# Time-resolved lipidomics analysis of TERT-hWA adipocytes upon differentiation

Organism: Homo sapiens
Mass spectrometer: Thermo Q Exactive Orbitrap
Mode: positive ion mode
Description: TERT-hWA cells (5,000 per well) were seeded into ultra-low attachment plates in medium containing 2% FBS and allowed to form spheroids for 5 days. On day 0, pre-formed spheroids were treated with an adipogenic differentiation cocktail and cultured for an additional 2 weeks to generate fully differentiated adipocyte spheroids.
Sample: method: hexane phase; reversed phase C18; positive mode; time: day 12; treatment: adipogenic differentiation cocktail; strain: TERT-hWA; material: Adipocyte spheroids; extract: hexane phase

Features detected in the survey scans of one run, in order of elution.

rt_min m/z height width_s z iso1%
16.70 469.330 6.8e4 40 - -
16.70 380.280 5.8e4 78 - -
16.70 313.162 5.3e4 56 - -
16.70 271.116 4.6e4 13 - -
16.70 299.258 4.4e4 19 - -
16.74 335.126 4.3e5 185 - -
16.74 672.628 1.9e5 14 - -
16.74 650.646 1.9e5 14 1 43
16.74 354.895 1.9e5 741 - -
16.74 422.882 1.9e5 722 - -
16.74 920.313 1.7e5 14 1 78
16.74 281.173 8.7e4 441 - -
16.74 430.244 8.0e4 43 - -
16.74 924.772 6.3e4 19 - -
16.74 350.988 6.2e4 24 - -
16.74 251.164 4.9e4 16 - -
16.79 703.586 1.8e5 19 1 49
16.79 737.575 1.7e5 14 - -
16.79 348.991 6.6e4 40 - -
16.79 615.581 6.1e4 46 - -
16.79 267.158 5.5e4 83 - -
16.79 709.827 5.5e4 30 - -
16.84 885.694 3.7e5 22 1 57
16.84 755.617 3.4e5 38 1 46
16.84 698.630 3.2e5 22 1 49
16.84 913.727 2.3e5 24 1 57
16.84 771.592 8.8e4 27 - -
16.84 554.463 7.7e4 24 - -
16.84 301.901 7.1e4 674 - -
16.84 400.828 6.7e4 32 - -
16.84 415.273 6.1e4 32 - -
16.84 402.825 5.6e4 32 - -
16.84 366.264 5.6e4 22 - -
16.84 368.883 5.6e4 22 - -
16.84 538.801 5.4e4 19 - -
16.88 836.657 3.0e5 14 1 52
16.88 861.639 2.3e5 16 1 61
16.88 261.110 7.7e4 379 - -
16.88 349.060 5.6e4 24 - -
16.88 408.917 5.0e4 19 - -
16.92 887.710 4.3e5 19 1 55
16.92 819.649 2.9e5 46 1 58
16.92 1055.299 2.6e5 11 1 90
16.92 1054.298 2.4e5 11 - -
16.92 835.623 1.1e5 43 - -
16.92 916.743 6.8e4 14 - -
16.92 340.930 6.1e4 373 - -
16.97 940.682 3.2e5 11 1 71
16.97 849.755 1.4e5 11 - -
16.97 699.597 1.0e5 14 - -
16.97 575.505 9.1e4 16 - -
16.97 264.929 7.5e4 698 - -
17.02 1010.761 2.6e5 14 1 90
17.02 982.730 2.1e5 14 - -
17.02 692.836 1.9e5 534 - -
17.02 996.744 1.9e5 16 1 79
17.02 880.797 1.0e5 35 - -
17.02 828.703 7.2e4 19 - -
17.06 846.755 4.1e5 22 1 61
17.06 832.741 3.3e5 16 1 73
17.06 853.610 2.0e5 13 1 78
17.06 547.473 1.8e5 13 - -
17.06 906.775 1.6e5 22 - -
17.06 999.609 1.4e5 13 - -
17.06 802.694 1.2e5 46 1 53
17.06 860.732 1.1e5 16 - -
17.06 274.171 7.4e4 331 - -
17.06 252.181 5.6e4 75 - -
17.11 519.441 3.8e5 16 1 37
17.11 918.812 3.4e5 65 1 62
17.11 790.752 3.0e5 16 - -
17.11 916.797 2.2e5 110 1 71
17.11 921.751 1.7e5 46 - -
17.11 735.631 1.2e5 19 - -
17.11 838.837 1.0e5 295 - -
17.11 551.504 9.2e4 11 - -
17.11 818.782 7.5e4 204 - -
17.11 272.149 7.3e4 363 - -
17.11 269.175 5.5e4 35 - -
17.11 886.756 5.3e4 19 - -
17.15 764.619 2.0e5 24 1 51
17.15 887.654 2.0e5 13 1 63
17.15 924.649 1.3e5 22 - -
17.15 493.425 1.3e5 19 - -
17.15 912.714 8.6e4 51 - -
17.15 861.692 7.8e4 13 - -
17.15 256.176 6.8e4 231 - -
17.19 359.241 1.4e5 319 - -
17.19 765.579 1.4e5 210 - -
17.19 315.178 1.0e5 328 - -
17.19 808.702 8.9e4 22 - -
17.19 399.308 8.3e4 330 - -
17.19 904.793 5.7e4 16 - -
17.24 834.754 2.8e5 30 1 65
17.24 521.457 1.4e5 16 - -
17.24 294.155 1.3e5 401 - -
17.24 769.692 9.1e4 16 - -
17.24 890.657 6.9e4 14 - -
17.29 822.753 2.6e5 19 1 51
17.29 808.738 1.5e5 19 - -
17.29 491.410 1.1e5 16 - -
17.29 827.590 1.1e5 27 - -
17.29 879.786 1.1e5 22 - -
17.29 922.756 9.8e4 62 - -
17.29 465.394 7.6e4 14 - -
17.29 335.221 7.1e4 48 - -
17.29 1160.911 6.1e4 24 - -
17.29 301.162 5.4e4 43 - -
17.33 920.826 2.6e5 57 - -
17.33 828.810 9.8e4 465 - -
17.33 862.644 9.5e4 14 - -
17.33 769.558 8.4e4 24 - -
17.33 906.817 8.2e4 30 - -
17.33 905.610 7.5e4 16 - -
17.33 831.724 6.3e4 22 - -
17.37 626.845 1.0e5 513 - -
17.42 982.730 2.3e5 19 1 78
17.42 363.253 7.9e4 357 - -
17.42 1159.908 7.0e4 22 - -
17.42 469.394 6.7e4 83 - -
17.42 446.888 6.6e4 40 - -
17.42 479.393 5.0e4 30 - -
17.46 885.671 4.4e5 11 1 73
17.46 908.749 2.0e5 13 1 91
17.51 920.770 4.2e5 13 1 53
17.51 733.575 2.6e5 16 1 38
17.51 314.196 8.8e4 470 - -
17.51 742.681 6.3e4 16 - -
17.51 854.723 6.0e4 35 - -
17.51 284.993 5.7e4 37 - -
17.55 267.172 2.5e5 513 - -
17.55 351.243 7.0e4 29 - -
17.55 497.425 5.3e4 29 - -
17.60 340.929 7.3e4 51 - -
17.60 422.327 7.0e4 48 - -
17.60 261.243 6.2e4 48 - -
17.60 290.284 6.0e4 32 - -
17.60 260.194 5.5e4 46 - -
17.60 590.398 5.5e4 35 - -
17.64 825.638 2.4e5 19 1 60
17.64 923.768 1.2e5 81 - -
17.64 286.907 8.0e4 765 - -
17.64 425.215 7.0e4 40 - -
17.64 567.322 5.9e4 35 - -
17.64 270.978 4.8e4 21 - -
17.69 284.910 2.3e5 779 - -
17.69 299.110 1.9e5 438 - -
17.69 918.756 1.6e5 40 1 70
17.69 273.185 1.4e5 347 - -
17.69 330.009 1.3e5 465 - -
17.69 309.204 1.3e5 244 - -
17.69 874.754 8.6e4 11 - -
17.69 573.851 8.1e4 43 - -
17.69 427.847 6.0e4 24 - -
17.69 615.488 5.2e4 11 - -
17.69 272.259 5.1e4 16 - -
17.73 799.622 3.0e5 16 1 55
17.73 1128.318 2.2e5 13 1 106
17.73 553.460 1.4e5 32 - -
17.73 770.852 1.3e5 449 - -
17.73 923.711 1.2e5 19 1 69
17.73 336.129 8.9e4 46 - -
17.73 481.285 6.7e4 32 - -
17.73 921.751 6.2e4 13 - -
17.73 352.248 6.0e4 27 - -
17.73 366.264 6.0e4 48 - -
17.73 320.316 5.9e4 46 - -
17.73 450.358 5.7e4 27 - -
17.78 302.145 1.9e5 43 - -
17.78 393.298 1.6e5 40 - -
17.78 546.832 1.5e5 749 - -
17.78 925.783 1.1e5 37 - -
17.78 641.838 7.6e4 40 - -
17.78 431.918 7.4e4 529 - -
17.78 350.987 6.5e4 24 - -
17.78 686.439 5.9e4 27 - -
17.78 348.990 5.9e4 24 - -
17.78 267.158 5.8e4 21 - -
17.78 252.997 5.6e4 43 - -
17.78 300.896 5.3e4 21 - -
17.82 488.873 4.2e5 703 - -
17.82 569.434 3.4e5 29 1 38
17.82 383.204 3.0e5 432 - -
17.82 429.241 2.5e5 40 1 32
17.82 773.607 1.8e5 16 1 51
17.82 490.870 1.4e5 685 - -
17.82 351.100 1.1e5 40 - -
17.82 261.110 7.1e4 38 - -
17.82 913.727 7.0e4 11 - -
17.82 363.930 6.9e4 475 - -
17.82 836.731 6.0e4 13 - -
17.82 944.772 5.6e4 13 - -
17.82 465.377 5.4e4 43 - -
17.82 276.879 5.3e4 43 - -
17.82 313.162 5.1e4 27 - -
17.82 349.060 5.0e4 16 - -
17.82 408.917 5.0e4 19 - -
17.87 566.890 4.1e5 583 - -
17.87 410.857 2.2e5 441 - -
17.87 835.680 1.9e5 19 1 56
17.87 447.905 1.8e5 548 - -
17.87 614.819 1.3e5 722 - -
17.87 515.892 1.2e5 454 - -
17.87 437.876 1.2e5 443 - -
17.87 984.743 9.6e4 11 - -
17.87 411.172 6.8e4 397 - -
17.87 927.795 6.6e4 13 - -
17.87 709.826 5.6e4 27 - -
17.87 299.147 5.4e4 43 - -
17.91 830.722 3.4e5 51 - -
17.91 624.848 2.6e5 626 - -
17.91 311.929 1.4e5 371 - -
17.91 301.900 7.6e4 48 - -
17.91 651.867 6.7e4 38 - -
17.91 271.152 6.1e4 54 - -
17.91 429.319 5.5e4 29 - -
17.91 885.696 5.3e4 16 - -
17.96 330.219 2.5e5 521 1 25
17.96 443.335 7.6e4 311 - -
17.96 252.181 5.5e4 13 - -
18.00 726.659 4.2e5 16 1 50
18.00 315.253 8.8e4 390 - -
18.04 1017.606 1.6e5 16 1 90
18.04 750.560 1.1e5 349 - -
18.04 583.377 8.7e4 59 - -
18.04 305.253 6.6e4 48 - -
18.04 300.217 6.3e4 32 - -
18.04 262.165 5.9e4 46 - -
18.09 1027.643 3.9e5 16 1 54
18.09 868.790 3.5e5 13 1 43
18.09 831.725 2.8e5 46 - -
18.09 908.652 2.7e5 16 - -
18.09 1095.634 2.3e5 13 - -
18.09 869.807 1.7e5 16 - -
18.09 949.626 1.6e5 13 1 88
18.09 403.233 1.5e5 159 - -
18.09 880.738 1.4e5 13 - -
18.09 327.382 1.3e5 365 - -
18.09 326.254 1.1e5 143 - -
18.13 818.849 3.8e5 13 - -
18.13 575.504 1.9e5 11 - -
18.13 921.829 1.8e5 30 1 72
18.13 554.176 1.5e5 154 - -
18.13 644.494 1.3e5 137 - -
18.13 563.369 8.3e4 49 - -
18.13 318.191 7.8e4 97 - -
18.13 362.226 7.8e4 19 - -
18.13 293.211 6.8e4 16 - -
18.18 884.684 1.9e5 11 - -
18.18 409.372 8.7e4 156 - -
18.18 267.232 5.2e4 16 - -
18.18 385.292 5.1e4 27 - -
18.22 324.274 2.1e5 81 - -
18.22 457.278 1.7e5 135 - -
18.22 439.383 1.6e5 315 - -
18.22 923.609 1.3e5 19 - -
18.22 453.398 9.8e4 215 - -
18.22 296.207 9.0e4 344 - -
18.22 261.131 8.1e4 344 - -
18.22 422.290 8.1e4 16 - -
18.22 283.190 6.3e4 21 - -
18.27 856.739 3.6e5 43 1 74
18.27 1069.611 1.6e5 16 - -
18.27 269.210 1.2e5 312 - -
18.27 763.665 1.2e5 11 - -
18.27 399.250 1.1e5 110 - -
18.27 1137.601 9.8e4 13 - -
18.27 930.843 6.8e4 16 - -
18.31 908.791 2.8e5 24 1 58
18.31 844.654 2.5e5 22 - -
18.31 792.545 1.9e5 16 3 98
18.31 252.189 1.4e5 1014 - -
18.31 863.751 1.4e5 32 - -
18.31 792.479 1.3e5 11 - -
18.31 991.596 1.3e5 14 - -
18.31 495.440 1.2e5 16 - -
18.31 286.238 9.8e4 263 - -
18.31 352.306 9.0e4 336 - -
18.31 283.227 6.7e4 54 - -
18.36 493.425 3.2e5 19 - -
18.36 836.731 6.7e4 16 - -
18.36 251.164 6.5e4 46 - -
18.40 836.769 3.5e5 22 1 64
18.40 889.667 2.8e5 19 1 70
18.40 766.636 2.1e5 14 - -
18.40 279.180 1.1e5 446 - -
18.40 257.190 9.9e4 352 - -
18.40 295.227 9.2e4 105 - -
18.40 628.500 9.0e4 121 - -
18.40 370.129 8.4e4 406 - -
18.40 388.254 8.2e4 113 - -
18.40 462.147 8.0e4 156 - -
18.40 311.257 7.5e4 43 - -
18.40 381.341 6.8e4 27 - -
18.45 928.832 2.3e5 38 1 70
18.45 914.816 1.7e5 35 1 54
18.45 844.671 1.5e5 14 - -
18.45 255.159 1.4e5 290 - -
18.45 936.823 9.8e4 11 - -
18.45 824.761 9.6e4 11 - -
18.45 313.235 7.7e4 116 - -
18.45 274.171 7.5e4 57 - -
18.45 285.242 7.2e4 33 - -
18.45 263.082 6.5e4 32 - -
18.45 272.258 6.4e4 40 - -
18.45 344.104 5.9e4 49 - -
18.49 882.752 3.3e5 30 1 60
18.49 761.605 1.2e5 11 - -
18.49 571.462 9.4e4 349 - -
18.49 944.768 8.4e4 11 - -
18.49 300.217 6.5e4 30 - -
18.49 269.175 6.0e4 70 - -
18.54 941.699 2.0e5 16 1 73
18.54 560.423 1.0e5 137 - -
18.54 272.149 8.3e4 67 - -
18.54 260.194 7.8e4 22 - -
18.58 253.180 9.5e4 460 - -
18.58 284.267 7.6e4 363 - -
18.58 335.221 7.5e4 49 - -
18.63 853.668 4.4e5 19 1 56
18.63 950.871 9.8e4 11 - -
18.63 887.713 9.3e4 24 - -
18.63 475.415 8.5e4 40 - -
18.63 554.479 7.4e4 22 - -
18.63 431.917 7.2e4 38 - -
18.63 320.316 6.0e4 38 - -
18.68 908.769 2.3e5 22 1 61
18.68 754.692 2.2e5 40 - -
18.68 978.847 2.0e5 11 1 63
18.68 795.650 1.3e5 46 1 57
18.68 363.172 1.1e5 502 - -
18.68 411.172 7.6e4 43 - -
18.68 363.930 7.4e4 46 - -
18.68 868.672 7.3e4 22 - -
18.68 332.206 5.7e4 24 - -
18.72 982.728 3.1e5 16 - -
18.72 760.823 1.4e5 54 - -
18.72 414.313 1.3e5 46 - -
18.72 416.374 9.4e4 43 - -
18.72 443.334 7.8e4 46 - -
18.72 626.845 7.8e4 43 - -
18.72 770.634 7.3e4 24 - -
18.72 351.578 7.3e4 19 - -
18.72 299.258 6.6e4 46 - -
18.76 288.955 1.2e5 59 - -
18.76 515.892 1.2e5 41 - -
18.76 251.200 1.1e5 449 - -
18.76 251.000 9.6e4 390 - -
18.76 260.186 9.6e4 452 - -
18.76 891.820 9.3e4 11 - -
18.76 332.279 8.5e4 32 - -
18.76 685.435 8.0e4 27 - -
18.76 613.184 6.0e4 30 - -
18.76 465.377 5.1e4 27 - -
18.81 284.961 3.5e5 65 - -
18.81 634.876 2.6e5 49 - -
18.81 358.201 2.3e5 41 1 29
18.81 972.800 1.2e5 19 1 62
18.81 309.204 1.1e5 35 - -
18.81 372.066 1.0e5 35 - -
18.81 257.136 9.6e4 46 - -
18.81 274.881 8.3e4 24 - -
18.81 838.837 8.3e4 38 - -
18.81 281.173 7.5e4 32 - -
18.81 694.834 7.4e4 21 - -
18.81 366.264 6.8e4 19 - -
18.81 422.326 6.4e4 22 - -
18.81 252.997 6.3e4 32 - -
18.81 709.516 5.5e4 19 - -
18.86 946.785 2.7e5 27 1 75
18.86 1077.696 2.6e5 14 1 85
18.86 383.204 2.6e5 41 - -
18.86 1100.770 2.1e5 14 1 84
18.86 379.916 1.8e5 38 - -
18.86 478.844 1.7e5 32 - -
18.86 429.240 1.7e5 27 - -
18.86 447.904 1.7e5 43 - -
18.86 583.880 1.4e5 245 - -
18.86 505.863 1.1e5 27 - -
18.86 328.082 1.1e5 462 - -
18.86 951.741 1.0e5 11 - -
18.86 682.805 9.6e4 43 - -
18.86 750.793 9.3e4 32 - -
18.86 974.812 8.5e4 35 - -
18.86 358.250 8.4e4 27 - -
18.86 414.183 7.8e4 43 - -
18.86 406.280 7.1e4 40 - -
18.86 340.929 6.9e4 40 - -
18.86 638.655 6.7e4 35 - -
18.86 425.215 6.3e4 22 - -
18.86 267.158 6.1e4 16 - -
18.90 488.872 4.0e5 41 - -
18.90 863.710 4.0e5 19 1 61
18.90 324.217 3.6e5 41 1 21
18.90 556.860 3.2e5 38 - -
18.90 335.125 3.0e5 32 1 22
18.90 950.816 3.0e5 14 1 68
18.90 576.535 2.3e5 30 1 36
18.90 702.864 2.0e5 54 - -
18.90 478.389 1.8e5 43 - -
